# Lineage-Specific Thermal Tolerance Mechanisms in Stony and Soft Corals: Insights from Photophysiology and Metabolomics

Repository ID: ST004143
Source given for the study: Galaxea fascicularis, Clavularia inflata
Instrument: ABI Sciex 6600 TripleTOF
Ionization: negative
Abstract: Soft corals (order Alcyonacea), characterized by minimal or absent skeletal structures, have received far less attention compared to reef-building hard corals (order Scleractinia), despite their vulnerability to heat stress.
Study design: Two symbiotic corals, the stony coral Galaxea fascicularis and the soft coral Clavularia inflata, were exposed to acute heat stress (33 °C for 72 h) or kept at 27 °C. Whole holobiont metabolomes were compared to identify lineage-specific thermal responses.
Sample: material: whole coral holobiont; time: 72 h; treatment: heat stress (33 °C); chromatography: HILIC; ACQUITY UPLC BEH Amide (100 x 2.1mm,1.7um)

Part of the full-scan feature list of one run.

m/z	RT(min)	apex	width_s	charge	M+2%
653.376	3.59	1.1e6	4	-	-
80.917	3.59	1.0e6	53	-	-
78.919	3.59	9.5e5	31	-	-
685.345	3.59	6.6e5	3	-	-
341.064	3.59	5.3e5	5	-	-
303.233	3.60	1.9e6	3	-	-
405.278	3.60	1.1e6	3	-	-
467.386	3.60	7.9e5	3	-	-
136.999	3.60	5.1e5	85	-	-
279.233	3.60	4.9e5	8	-	-
671.329	3.61	5.5e6	3	1	-
455.386	3.61	4.8e6	3	1	-
325.108	3.61	4.8e6	3	1	-
415.146	3.61	4.3e6	4	1	-
397.135	3.61	3.7e6	3	1	-
707.306	3.61	2.4e6	3	1	-
733.365	3.61	2.0e6	3	-	-
168.033	3.61	1.5e6	3	-	-
731.349	3.61	1.3e6	3	1	-
275.202	3.61	9.1e5	3	-	-
216.981	3.61	8.9e5	15	-	-
243.992	3.61	8.6e5	44	-	-
169.016	3.61	5.2e5	84	-	-
564.367	3.63	5.8e6	3	1	-
709.322	3.63	4.1e6	3	1	-
151.026	3.63	2.3e6	5	-	-
465.370	3.63	1.4e6	3	-	-
449.304	3.63	1.3e6	3	-	-
209.949	3.63	1.2e6	9	-	-
184.927	3.63	1.0e6	9	-	-
333.073	3.63	8.6e5	11	-	-
509.233	3.63	8.4e5	3	-	-
94.030	3.63	6.5e5	183	-	-
241.119	3.64	3.1e6	3	-	-
95.025	3.64	2.6e6	80	-	-
86.025	3.64	1.3e6	81	-	-
121.004	3.64	1.1e6	106	-	-
599.360	3.64	8.3e5	3	-	-
255.083	3.64	7.5e5	7	-	-
144.030	3.65	5.0e6	5	-	-
162.839	3.65	1.8e6	11	-	-
583.382	3.65	7.6e5	3	-	-
649.344	3.65	6.2e5	3	-	-
93.022	3.65	5.4e5	115	-	-
439.354	3.66	2.8e6	3	1	-
160.842	3.66	1.9e6	10	-	-
550.352	3.66	1.4e6	3	-	-
103.015	3.67	2.7e6	3	-	-
112.015	3.68	3.9e6	5	-	-
230.997	3.68	1.6e6	5	-	-
94.005	3.68	7.6e5	97	-	-
79.030	3.69	6.6e6	26	-	-
536.336	3.69	1.6e6	3	-	-
301.042	3.69	7.7e5	3	-	-
255.822	3.69	7.6e5	12	-	-
115.040	3.70	2.3e6	5	-	-
317.019	3.70	5.5e5	4	-	-
87.020	3.71	5.4e6	7	-	-
195.811	3.71	4.5e6	11	-	-
115.051	3.71	2.7e6	30	-	-
113.024	3.71	1.4e6	73	-	-
571.328	3.71	7.5e5	3	-	-
116.025	3.72	5.2e6	10	-	-
130.041	3.72	2.4e6	9	-	-
103.015	3.72	2.2e6	3	-	-
89.014	3.74	3.0e6	9	-	-
411.323	3.74	7.4e5	3	-	-
399.323	3.76	7.2e6	3	1	-
124.052	3.76	2.8e6	4	-	-
196.029	3.76	1.7e6	4	-	-
184.063	3.76	9.5e5	51	-	-
146.000	3.76	4.8e5	52	-	-
267.074	3.77	2.6e6	15	1	-
280.050	3.77	8.5e5	4	-	-
194.906	3.77	5.9e5	27	-	-
963.699	3.77	5.1e5	3	-	-
87.020	3.78	5.1e6	13	-	-
257.819	3.78	9.4e5	17	-	-
150.042	3.79	7.1e5	3	-	-
173.047	3.79	5.9e5	193	-	-
130.041	3.80	2.3e6	5	-	-
549.256	3.81	8.3e5	5	-	-
187.010	3.82	3.3e6	44	1	16
202.987	3.82	2.8e6	38	-	-
344.999	3.82	8.8e5	15	-	-
169.995	3.82	6.4e5	32	-	-
329.022	3.82	5.3e5	41	-	-
266.090	3.84	8.6e5	3	-	-
110.036	3.85	6.5e6	5	-	-
221.067	3.86	6.3e5	46	-	-
197.808	3.87	5.9e6	5	-	-
199.805	3.87	2.6e6	17	-	-
130.041	3.87	2.3e6	9	-	-
103.040	3.87	9.9e5	5	-	-
116.025	3.88	5.4e6	9	-	-
152.039	3.88	3.0e6	3	1	-
103.015	3.88	2.8e6	5	-	-
124.052	3.88	2.6e6	3	-	-
93.009	3.89	7.2e6	38	-	-
89.015	3.89	2.7e6	15	-	-
181.062	3.90	8.2e5	11	-	-
137.072	3.90	4.8e5	9	-	-
1079.782	3.91	5.4e5	3	-	-
103.015	3.93	2.3e6	5	-	-
510.320	3.93	1.8e6	6	1	-
423.288	3.93	6.1e5	7	-	-
110.036	3.95	6.3e6	6	-	-
124.052	3.95	2.6e6	4	-	-
280.050	3.97	2.6e6	5	1	-
255.822	3.98	6.1e5	5	-	-
160.041	3.98	4.9e5	8	-	-
232.042	3.99	1.4e6	4	-	-
152.039	3.99	1.1e6	4	-	-
98.036	3.99	1.0e6	182	-	-
259.061	3.99	6.8e5	3	-	-
256.086	4.00	8.1e6	4	1	4
136.991	4.00	5.2e6	4	1	6
112.015	4.00	3.9e6	32	-	-
279.003	4.00	2.3e6	4	1	-
80.965	4.00	2.0e6	4	-	-
239.071	4.00	2.0e6	4	-	-
294.981	4.00	1.3e6	4	-	-
197.013	4.00	9.5e5	3	-	-
436.992	4.00	9.3e5	4	-	-
421.015	4.00	6.5e5	4	-	-
234.039	4.00	5.7e5	3	-	-
452.211	4.01	9.5e5	6	1	-
166.995	4.03	1.2e6	78	-	-
156.067	4.03	8.6e5	6	-	-
124.052	4.06	2.7e6	7	-	-
123.056	4.06	5.4e5	122	-	-
245.013	4.07	6.4e5	4	-	-
151.051	4.07	6.4e5	13	-	-
115.051	4.08	2.5e6	31	-	-
103.015	4.08	2.4e6	9	-	-
128.892	4.08	7.8e5	5	-	-
162.839	4.09	1.2e6	12	-	-
243.062	4.09	7.5e5	7	-	-
124.040	4.09	5.4e5	25	-	-
110.036	4.10	6.1e6	6	1	-
242.078	4.10	4.9e5	10	-	-
116.025	4.11	4.8e6	7	-	-
89.014	4.11	3.0e6	4	-	-
122.036	4.11	2.6e6	13	-	-
92.028	4.12	6.9e5	5	-	-
183.016	4.13	1.5e6	5	-	-
303.233	4.13	1.4e6	7	-	-
405.278	4.13	8.7e5	5	-	-
301.218	4.13	4.8e5	10	-	-
100.004	4.17	1.6e6	3	-	-
128.892	4.17	8.5e5	3	-	-
166.037	4.17	6.1e5	3	-	-
90.010	4.21	4.2e6	12	-	-
85.009	4.21	5.0e5	8	-	-
103.015	4.23	2.1e6	8	-	-
238.039	4.23	7.8e5	3	-	-
90.010	4.25	4.2e6	79	-	-
379.004	4.25	7.0e5	34	1	-
160.842	4.27	1.2e6	5	-	-
303.233	4.27	1.0e6	4	-	-
167.013	4.28	1.1e6	5	-	-
177.040	4.29	7.7e6	3	1	-
98.025	4.29	6.1e6	22	1	-
75.009	4.29	4.4e6	5	-	-
85.029	4.29	3.8e6	3	-	-
227.006	4.29	3.5e6	3	-	-
256.059	4.29	2.0e6	3	-	-
147.030	4.29	1.8e6	3	-	-
140.010	4.29	1.2e6	3	-	-
259.013	4.29	1.1e6	5	-	-
182.032	4.29	1.0e6	4	-	-
356.999	4.29	9.9e5	3	-	-
199.010	4.29	8.8e5	4	-	-
155.020	4.29	6.8e5	5	-	-
246.955	4.29	6.7e5	2	-	-
371.032	4.29	6.0e5	3	-	-
258.056	4.29	5.9e5	3	-	-
341.021	4.29	5.8e5	5	-	-
259.031	4.29	4.8e5	3	-	-
99.009	4.30	1.1e6	24	-	-
79.030	4.31	6.0e6	48	-	-
89.015	4.31	2.6e6	25	-	-
122.036	4.31	2.2e6	18	-	-
194.906	4.32	1.8e6	6	-	-
328.045	4.34	7.6e5	5	-	-
166.037	4.37	1.1e6	5	-	-
317.004	4.37	7.9e5	48	-	-
124.052	4.38	2.7e6	10	1	-
130.041	4.38	2.3e6	42	-	-
301.027	4.38	1.2e6	48	1	-
96.057	4.38	1.0e6	182	-	-
110.036	4.39	6.1e6	11	-	-
116.025	4.39	4.9e6	24	-	-
130.889	4.39	2.8e6	4	-	-
100.004	4.39	1.8e6	15	-	-
164.072	4.39	1.2e6	9	-	-
168.034	4.40	3.1e6	9	-	-
109.041	4.40	2.6e6	140	-	-
138.023	4.41	4.8e5	4	-	-
195.811	4.42	8.8e6	5	-	-
199.805	4.42	5.7e6	5	-	-
303.233	4.42	4.6e6	4	-	-
176.981	4.42	2.5e6	3	-	-
152.996	4.42	2.4e6	5	-	-
86.008	4.42	1.9e6	21	-	-
192.959	4.42	1.9e6	3	-	-
162.839	4.42	1.7e6	5	-	-
160.842	4.42	1.7e6	5	-	-
201.802	4.42	1.5e6	3	-	-
178.978	4.42	1.1e6	3	-	-
158.939	4.42	5.2e5	27	-	-
379.004	4.44	7.3e5	19	-	-
117.929	4.44	6.4e5	7	-	-
116.929	4.45	5.3e6	22	-	-
108.020	4.46	4.5e6	6	-	-
310.027	4.46	5.5e5	45	-	-
110.036	4.48	5.8e6	17	-	-
95.025	4.48	2.0e6	6	-	-
218.103	4.49	8.5e5	6	-	-
130.087	4.50	2.0e6	8	-	-
215.033	4.50	1.4e6	5	-	-
175.025	4.51	3.8e6	5	1	-
207.051	4.51	1.8e6	5	-	-
169.062	4.51	1.8e6	4	-	-
142.051	4.51	9.1e5	5	-	-
201.035	4.51	7.1e5	32	-	-
667.000	4.51	6.4e5	21	1	53
197.058	4.51	6.0e5	33	-	-
541.006	4.51	5.7e5	7	1	-
682.977	4.51	5.3e5	20	1	-
91.030	4.52	9.2e6	7	-	-
341.999	4.52	1.6e6	28	-	-
223.028	4.52	1.0e6	3	-	-
89.024	4.52	1.0e6	25	-	-
441.018	4.52	9.6e5	32	-	-
174.041	4.52	9.2e5	5	-	-
85.008	4.52	5.9e5	6	-	-
119.017	4.52	5.1e5	5	-	-
202.109	4.52	5.0e5	4	-	-
465.020	4.52	4.9e5	8	-	-
112.015	4.53	4.0e6	43	-	-
82.030	4.53	3.5e6	20	1	-
218.999	4.53	6.3e5	26	-	-
92.027	4.53	5.6e5	5	-	-
425.040	4.53	5.2e5	30	-	-
186.042	4.53	5.2e5	195	-	-
203.983	4.54	7.3e5	22	-	-
181.048	4.55	6.3e6	4	-	-
138.042	4.55	3.0e6	4	-	-
260.024	4.55	2.8e6	5	-	-
345.034	4.55	2.3e6	24	-	-
96.020	4.55	1.8e6	9	-	-
485.049	4.55	9.0e5	17	-	-
216.989	4.55	4.8e5	32	-	-
139.026	4.56	8.5e6	5	1	-
185.010	4.56	2.9e6	80	-	-
501.027	4.56	2.1e6	26	1	38
517.004	4.56	1.6e6	22	-	-
164.021	4.56	1.0e6	3	-	-
282.006	4.56	9.6e5	6	-	-
486.051	4.56	5.7e5	13	-	-
144.067	4.56	5.1e5	7	-	-
174.002	4.56	4.9e5	26	-	-
186.008	4.57	3.9e6	27	-	-
174.993	4.57	2.6e6	54	-	-
326.022	4.57	1.6e6	26	-	-
199.988	4.57	1.2e6	109	-	-
290.034	4.57	1.1e6	5	-	-
336.994	4.57	5.4e5	22	-	-
95.025	4.59	2.1e6	6	-	-
220.996	4.59	2.0e6	26	-	-
157.036	4.59	1.0e6	28	-	-
86.001	4.59	7.2e5	70	-	-
189.980	4.59	6.8e5	29	-	-
111.031	4.59	5.1e5	24	-	-
91.030	4.60	9.1e6	5	-	-
343.037	4.60	7.9e6	26	1	-
374.992	4.60	5.1e6	25	1	-
346.036	4.60	6.0e5	21	-	-
75.009	4.61	6.3e6	3	-	-
175.061	4.61	4.0e6	3	-	-
115.051	4.61	2.3e6	7	-	-
188.005	4.61	8.8e5	28	-	-
222.135	4.61	7.3e5	6	-	-
159.015	4.61	6.7e5	62	-	-
344.999	4.61	5.5e5	21	-	-
327.023	4.61	5.5e5	27	-	-
256.059	4.62	1.5e6	4	-	-
283.029	4.62	1.3e6	33	-	-
258.056	4.62	5.7e5	3	-	-
219.007	4.63	9.4e5	30	-	-
283.130	4.64	1.1e6	3	-	-
129.019	4.65	8.1e6	5	-	-
195.811	4.65	6.0e6	5	-	-
162.839	4.65	1.4e6	7	-	-
160.842	4.65	1.2e6	12	-	-
201.802	4.65	9.0e5	13	-	-
417.020	4.65	5.2e5	9	-	-
193.816	4.65	4.8e5	5	-	-
197.808	4.66	8.0e6	4	-	-
199.805	4.66	3.8e6	5	-	-
218.104	4.66	6.9e5	5	-	-
89.014	4.67	2.5e6	5	-	-
95.025	4.67	2.0e6	3	-	-
141.017	4.68	5.4e6	107	-	-
276.966	4.68	5.9e5	9	-	-
199.010	4.68	5.5e5	17	-	-
225.089	4.68	5.0e5	4	-	-
93.009	4.70	6.7e6	5	-	-
153.031	4.70	4.8e5	7	-	-
117.929	4.71	5.2e5	8	-	-
315.039	4.72	3.5e6	4	1	-
140.010	4.73	8.8e5	8	-	-
97.004	4.73	5.2e5	66	-	-
110.036	4.74	5.2e6	3	-	-
227.006	4.74	2.1e6	8	-	-
341.021	4.74	5.6e5	15	-	-
116.929	4.75	4.1e6	9	-	-
103.015	4.76	2.1e6	9	-	-
303.233	4.76	5.3e5	5	-	-
130.041	4.77	2.0e6	5	-	-
134.895	4.77	1.1e6	3	-	-
356.999	4.77	7.2e5	15	-	-
231.028	4.77	5.2e5	5	-	-
243.992	4.77	5.0e5	16	-	-
194.906	4.78	2.0e6	7	-	-
124.052	4.80	2.5e6	13	-	-
239.006	4.80	4.9e5	3	-	-
185.022	4.81	2.7e6	3	-	-
95.025	4.81	2.0e6	9	-	-
210.026	4.81	6.4e5	3	-	-
91.030	4.82	8.7e6	13	-	-
217.083	4.82	4.8e5	3	-	-
236.009	4.82	4.8e5	3	-	-
162.041	4.83	7.3e6	3	1	-
114.020	4.83	2.1e6	182	-	-
79.957	4.83	1.2e6	5	-	-
132.030	4.83	1.1e6	3	-	-
299.006	4.83	8.1e5	46	-	-
126.003	4.83	7.1e5	3	-	-
85.029	4.84	6.5e6	4	-	-
161.046	4.84	6.1e6	15	-	-
122.036	4.84	2.3e6	24	-	-
173.057	4.84	1.2e6	5	-	-
458.083	4.84	9.5e5	3	1	-
640.243	4.84	9.4e5	3	-	-
142.051	4.84	8.4e5	17	-	-
442.106	4.84	7.2e5	4	1	-
155.046	4.84	6.0e5	4	-	-
144.067	4.85	8.7e6	5	1	-
110.036	4.85	5.3e6	17	-	-
158.046	4.85	3.5e6	13	1	-
206.049	4.85	2.4e6	3	-	-
541.174	4.85	6.8e5	3	-	-
557.152	4.85	5.9e5	3	-	-
481.166	4.85	5.8e5	3	-	-
656.221	4.85	5.6e5	3	-	-
71.014	4.86	6.2e6	4	-	-
124.007	4.86	3.6e6	2	-	-
229.003	4.86	1.7e6	8	-	-
312.094	4.86	1.0e6	7	-	-
241.003	4.86	5.9e5	6	-	-
213.026	4.87	3.6e6	8	1	14
130.041	4.87	2.1e6	77	-	-
169.062	4.87	2.0e6	11	1	-
73.029	4.87	1.1e6	13	-	-
328.071	4.87	8.5e5	5	-	-
400.165	4.87	7.2e5	6	-	-
92.027	4.87	5.8e5	6	-	-
283.079	4.87	5.5e5	7	-	-
162.049	4.87	5.4e5	13	-	-
300.094	4.88	8.6e6	7	1	14
158.082	4.88	8.1e6	3	1	-
147.030	4.88	7.1e6	7	1	-
204.088	4.88	4.4e6	3	1	-
306.120	4.88	3.5e6	4	1	-
117.019	4.88	2.0e6	5	-	-
377.193	4.88	1.3e6	3	-	-
230.103	4.88	1.0e6	4	-	-
219.101	4.88	9.3e5	3	-	-
137.010	4.88	5.7e5	9	-	-
194.059	4.89	2.4e6	3	-	-
99.009	4.89	1.4e6	11	-	-
657.321	4.89	1.4e6	5	1	30
205.083	4.89	9.8e5	3	-	-
228.073	4.89	9.6e5	9	-	-
220.083	4.89	9.2e5	6	-	-
114.092	4.89	7.8e5	3	-	-
196.056	4.89	6.2e5	3	-	-
498.231	4.89	5.5e5	5	-	-
209.058	4.89	5.4e5	197	-	-
193.035	4.91	7.3e6	12	1	7
175.025	4.91	3.4e6	15	1	-
399.162	4.91	2.4e6	6	-	-
207.051	4.91	1.7e6	13	-	-
316.071	4.91	1.6e6	7	1	-
165.041	4.91	9.1e5	13	-	-
411.162	4.91	8.8e5	5	1	-
185.031	4.91	5.4e5	9	-	-
91.030	4.92	8.6e6	5	-	-
